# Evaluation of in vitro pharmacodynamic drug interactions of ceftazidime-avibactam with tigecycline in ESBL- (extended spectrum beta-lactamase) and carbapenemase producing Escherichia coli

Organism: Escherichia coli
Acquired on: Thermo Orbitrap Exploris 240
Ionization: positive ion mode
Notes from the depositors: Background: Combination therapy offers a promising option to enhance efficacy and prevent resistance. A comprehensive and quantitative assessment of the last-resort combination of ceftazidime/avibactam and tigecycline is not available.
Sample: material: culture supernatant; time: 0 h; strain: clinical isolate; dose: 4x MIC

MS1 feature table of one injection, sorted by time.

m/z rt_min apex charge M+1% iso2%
189.160 12.01 6.7e6 1 12 -
118.086 12.01 5.3e6 - - -
106.050 12.01 2.2e6 1 6 9
228.171 12.01 7.7e5 - - -
246.233 12.01 7.0e5 - - -
491.355 12.03 4.6e6 1 23 -
129.102 12.03 2.0e6 1 5 -
84.079 12.03 1.1e6 - - -
491.198 12.03 6.6e5 1 26 -
375.224 12.04 7.3e6 1 17 -
362.156 12.04 4.7e6 1 15 4
247.178 12.04 3.6e6 1 9 -
643.340 12.04 1.6e6 1 37 -
84.081 12.04 1.3e6 - - -
61.546 12.04 7.1e5 - - -
331.209 12.06 1.3e6 - - -
423.224 12.06 1.1e6 1 24 -
479.225 12.07 8.3e5 - - -
150.058 12.09 4.1e6 - - -
90.055 12.09 4.0e6 - - -
120.065 12.09 3.6e6 - - -
299.100 12.10 7.3e6 1 10 2
226.082 12.12 6.3e6 1 9 -
120.065 12.12 3.7e6 - - -
259.092 12.12 2.3e6 1 11 -
341.218 12.12 1.6e6 1 22 -
182.092 12.12 1.3e6 1 6 -
446.261 12.12 1.2e6 1 22 -
187.071 12.12 9.1e5 - - -
180.077 12.12 6.5e5 - - -
472.276 12.15 7.7e6 1 23 3
303.202 12.15 5.0e6 1 16 -
136.589 12.17 1.1e6 - - -
404.203 12.17 9.6e5 - - -
407.697 12.17 6.5e5 - - -
558.251 12.18 1.0e6 1 22 -
191.066 12.18 6.3e5 - - -
267.109 12.18 6.2e5 - - -
347.229 12.20 7.8e6 1 15 -
586.319 12.20 6.0e5 1 29 -
317.218 12.21 3.3e6 1 19 -
436.208 12.21 2.3e6 1 13 -
449.188 12.21 8.8e5 1 20 -
424.182 12.21 6.4e5 1 28 -
373.172 12.23 1.3e6 1 19 -
328.185 12.23 8.2e5 2 31 -
118.086 12.24 5.6e6 - - -
120.065 12.26 3.9e6 - - -
72.081 12.27 4.1e6 - - -
436.710 12.27 1.1e6 - - -
257.074 12.27 7.3e5 - - -
275.184 12.29 7.2e6 1 8 -
90.055 12.29 4.1e6 - - -
400.230 12.29 3.9e6 1 17 -
217.082 12.29 1.8e6 - - -
120.081 12.29 1.8e6 - - -
72.079 12.29 1.2e6 - - -
68.547 12.29 8.6e5 - - -
175.119 12.29 7.8e5 - - -
547.367 12.31 3.8e6 1 28 4
296.169 12.31 7.6e5 - - -
234.108 12.31 7.0e5 - - -
274.197 12.32 3.2e6 - - -
696.343 12.32 7.3e5 2 56 -
274.203 12.32 7.1e5 - - -
274.247 12.32 6.4e5 - - -
86.096 12.34 5.7e6 - - -
322.187 12.35 5.1e6 1 18 -
120.065 12.35 3.7e6 - - -
193.082 12.35 2.9e6 1 9 -
170.092 12.35 6.2e5 - - -
407.229 12.37 4.2e6 1 23 -
421.186 12.37 1.1e6 - - -
561.780 12.37 7.2e5 - - -
695.340 12.38 1.7e6 2 75 -
365.185 12.40 9.5e5 - - -
60.044 12.40 6.3e5 - - -
460.313 12.41 3.3e6 1 25 -
767.403 12.41 8.2e5 1 38 -
497.760 12.41 7.0e5 2 31 -
384.206 12.41 6.2e5 2 49 -
118.086 12.43 5.1e6 - - -
90.055 12.43 3.8e6 - - -
299.085 12.43 9.5e5 1 11 -
226.155 12.43 8.5e5 1 12 -
525.769 12.43 7.8e5 - - -
362.156 12.44 3.7e6 1 15 -
241.082 12.44 1.6e6 1 11 -
542.256 12.44 1.1e6 - - -
267.158 12.44 9.0e5 - - -
553.198 12.44 7.4e5 - - -
176.055 12.46 3.3e6 1 8 -
161.128 12.46 9.6e5 - - -
429.245 12.46 6.6e5 1 22 -
278.663 12.48 2.2e6 2 30 -
497.259 12.48 1.6e6 - - -
88.039 12.48 1.2e6 - - -
272.160 12.48 8.5e5 - - -
431.188 12.48 8.1e5 1 20 -
118.086 12.49 5.1e6 - - -
227.114 12.49 2.1e6 1 9 9
273.169 12.49 1.8e6 - - -
432.172 12.49 7.4e5 - - -
239.114 12.49 6.4e5 - - -
294.181 12.51 3.8e6 1 19 -
175.119 12.51 3.6e6 - - -
156.077 12.51 2.8e6 - - -
378.150 12.51 2.4e6 1 13 -
137.091 12.51 2.1e6 - - -
133.584 12.51 1.4e6 - - -
191.066 12.52 1.9e6 - - -
147.113 12.54 1.2e6 - - -
420.222 12.54 6.5e5 - - -
355.124 12.54 6.2e5 - - -
372.224 12.55 3.5e6 1 19 -
228.170 12.55 3.5e6 1 13 -
72.079 12.55 1.1e6 - - -
129.102 12.55 8.2e5 - - -
84.081 12.55 7.0e5 - - -
382.172 12.55 6.5e5 - - -
217.082 12.57 5.7e6 1 10 -
120.065 12.57 3.6e6 - - -
235.092 12.57 3.1e6 - - -
247.178 12.57 2.5e6 1 9 -
517.772 12.57 2.1e6 2 50 -
132.065 12.57 1.7e6 - - -
106.050 12.57 1.7e6 - - -
74.060 12.57 1.4e6 - - -
403.230 12.57 1.2e6 1 12 -
86.096 12.59 5.3e6 - - -
90.055 12.59 3.9e6 - - -
404.202 12.59 2.5e6 1 17 -
562.278 12.59 1.1e6 2 59 -
303.202 12.59 9.8e5 1 13 -
348.140 12.59 8.6e5 1 16 -
213.135 12.60 6.4e6 - - -
360.140 12.60 7.4e5 - - -
361.208 12.62 6.6e6 1 16 -
198.076 12.63 7.4e5 - - -
218.066 12.63 6.1e5 - - -
192.087 12.65 1.6e6 1 9 -
373.172 12.65 6.6e5 1 18 -
334.179 12.66 1.3e6 2 33 -
270.181 12.66 6.7e5 - - -
532.267 12.68 8.5e5 2 45 -
386.240 12.68 7.8e5 1 20 -
425.262 12.69 3.1e6 1 19 -
395.203 12.69 1.4e6 1 19 -
314.171 12.69 9.5e5 1 13 -
519.259 12.69 8.1e5 2 53 -
157.108 12.69 7.9e5 2 21 -
456.724 12.69 7.1e5 2 39 -
402.187 12.71 6.1e6 1 19 3
325.139 12.71 8.4e5 1 24 -
188.176 12.71 6.7e5 - - -
483.243 12.72 8.6e5 2 49 -
329.193 12.72 6.8e5 - - -
375.224 12.74 6.4e6 1 18 3
411.224 12.74 4.9e6 1 20 -
347.229 12.74 7.5e5 - - -
386.132 12.76 1.0e6 - - -
727.888 12.76 7.2e5 2 80 -
226.155 12.77 5.1e6 1 13 -
245.163 12.77 2.5e6 1 9 7
70.064 12.77 1.4e6 - - -
506.245 12.77 1.2e6 1 19 -
122.586 12.77 8.5e5 - - -
407.196 12.79 2.3e6 1 17 7
415.218 12.79 1.5e6 1 18 -
334.216 12.79 8.2e5 - - -
625.809 12.79 7.6e5 2 56 -
72.081 12.80 3.5e6 - - -
235.092 12.80 1.9e6 - - -
244.159 12.80 1.2e6 - - -
102.055 12.80 9.6e5 - - -
271.104 12.80 6.4e5 - - -
421.186 12.82 1.9e6 1 14 -
267.109 12.82 1.2e6 1 14 -
303.112 12.82 1.0e6 1 12 -
262.139 12.82 7.3e5 - - -
367.197 12.83 1.4e6 1 17 -
212.066 12.83 9.2e5 1 11 -
532.284 12.83 7.1e5 1 16 -
393.180 12.85 6.1e5 - - -
86.096 12.88 5.1e6 - - -
166.086 12.89 6.2e6 - - -
118.086 12.89 4.9e6 - - -
120.065 12.89 3.5e6 - - -
245.077 12.89 1.3e6 - - -
411.151 12.89 7.1e5 1 18 -
416.748 12.91 6.7e5 2 44 -
386.214 12.93 1.6e6 1 17 -
257.124 12.93 1.5e6 1 10 -
374.214 12.93 1.1e6 1 16 -
310.187 12.94 3.9e6 1 16 -
311.123 12.94 3.2e6 1 12 -
221.077 12.94 7.9e5 - - -
278.153 12.94 7.3e5 - - -
132.065 12.96 1.6e6 - - -
285.203 12.96 1.3e6 1 14 -
